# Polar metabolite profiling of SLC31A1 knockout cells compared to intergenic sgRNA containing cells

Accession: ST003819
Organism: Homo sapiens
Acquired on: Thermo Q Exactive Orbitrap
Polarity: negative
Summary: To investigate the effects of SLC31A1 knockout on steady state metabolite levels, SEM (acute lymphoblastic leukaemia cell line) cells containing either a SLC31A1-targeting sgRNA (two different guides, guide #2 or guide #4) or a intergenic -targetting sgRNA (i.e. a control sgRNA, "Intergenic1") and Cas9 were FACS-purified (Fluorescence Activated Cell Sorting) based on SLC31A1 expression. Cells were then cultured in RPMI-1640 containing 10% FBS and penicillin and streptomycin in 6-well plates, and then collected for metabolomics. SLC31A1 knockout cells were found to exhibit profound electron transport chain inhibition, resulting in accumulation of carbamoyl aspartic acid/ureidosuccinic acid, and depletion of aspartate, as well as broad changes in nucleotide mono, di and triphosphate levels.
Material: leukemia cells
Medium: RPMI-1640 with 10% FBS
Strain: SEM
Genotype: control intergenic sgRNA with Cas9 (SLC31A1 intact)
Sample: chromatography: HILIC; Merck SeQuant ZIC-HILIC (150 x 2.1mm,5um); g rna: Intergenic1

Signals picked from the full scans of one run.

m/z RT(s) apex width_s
498.133 592 1.2e5 9
201.052 592 1.1e5 7
232.046 592 9.2e4 7
123.045 592 8.5e4 15
203.056 592 8.4e4 16
114.020 593 6.3e5 10
218.067 593 4.5e5 12
181.014 593 3.7e5 16
88.040 593 3.4e5 12
146.000 593 2.2e5 7
112.040 593 2.0e5 13
316.085 593 1.7e5 12
175.038 593 1.6e5 9
102.020 593 1.5e5 32
139.040 593 1.4e5 29
498.148 593 1.3e5 9
212.056 593 1.2e5 22
373.041 593 9.7e4 22
408.981 593 9.6e4 75
197.963 593 9.1e4 31
156.030 594 4.5e5 10
149.024 594 2.5e5 16
197.915 594 2.4e5 7
137.024 594 2.3e5 18
293.031 594 1.2e5 22
131.082 594 8.6e4 8
134.046 595 3.4e5 12
174.033 595 3.1e5 8
243.051 595 1.7e5 32
143.035 595 1.0e5 40
197.968 595 9.1e4 10
162.041 597 3.2e5 14
207.051 597 2.7e5 13
347.062 597 2.5e5 62
255.015 597 2.0e5 15
186.041 597 8.7e4 8
333.046 598 7.2e5 24
194.046 598 3.9e5 13
199.025 598 3.7e5 25
197.999 598 3.0e5 57
300.049 598 2.1e5 12
131.035 598 1.4e5 9
160.025 599 1.1e6 38
153.991 599 3.0e5 33
339.959 599 1.0e5 17
686.125 600 3.8e5 13
198.060 600 3.3e5 33
203.020 600 3.0e5 22
183.030 600 2.6e5 32
109.029 600 1.6e5 14
198.015 600 9.6e4 37
201.040 601 6.5e5 10
283.067 601 3.6e5 13
481.039 601 2.5e5 15
503.093 601 1.4e5 8
708.106 601 1.1e5 13
334.126 601 8.6e4 5
285.025 601 8.3e4 50
307.065 602 6.5e5 14
335.062 602 3.2e5 18
202.036 602 1.9e5 15
251.024 602 1.7e5 10
461.074 602 1.4e5 14
166.015 602 1.4e5 31
477.069 602 1.0e5 10
689.129 602 1.0e5 9
96.004 602 8.3e4 86
153.945 604 1.4e5 38
374.052 604 1.3e5 15
362.054 604 9.9e4 10
157.051 604 9.0e4 41
363.033 605 8.8e5 8
391.088 605 5.5e5 35
525.037 605 4.6e5 14
294.993 605 4.3e5 12
675.073 605 2.4e5 7
566.980 605 2.0e5 8
287.041 605 1.7e5 27
248.983 605 1.6e5 12
272.041 605 1.6e5 53
326.961 605 1.2e5 9
118.998 605 1.2e5 21
209.009 605 1.1e5 17
213.002 605 1.1e5 14
343.021 605 1.0e5 5
366.057 605 9.4e4 9
351.037 605 8.9e4 9
197.057 605 8.3e4 8
212.020 606 6.9e5 12
197.978 606 6.8e5 39
391.033 606 3.6e5 7
386.979 606 1.8e5 6
425.003 606 1.7e5 7
341.009 606 1.3e5 17
293.997 606 1.1e5 12
371.975 606 1.0e5 32
256.236 606 9.8e4 46
364.069 607 4.7e5 9
407.083 607 2.9e5 28
197.971 607 1.6e5 10
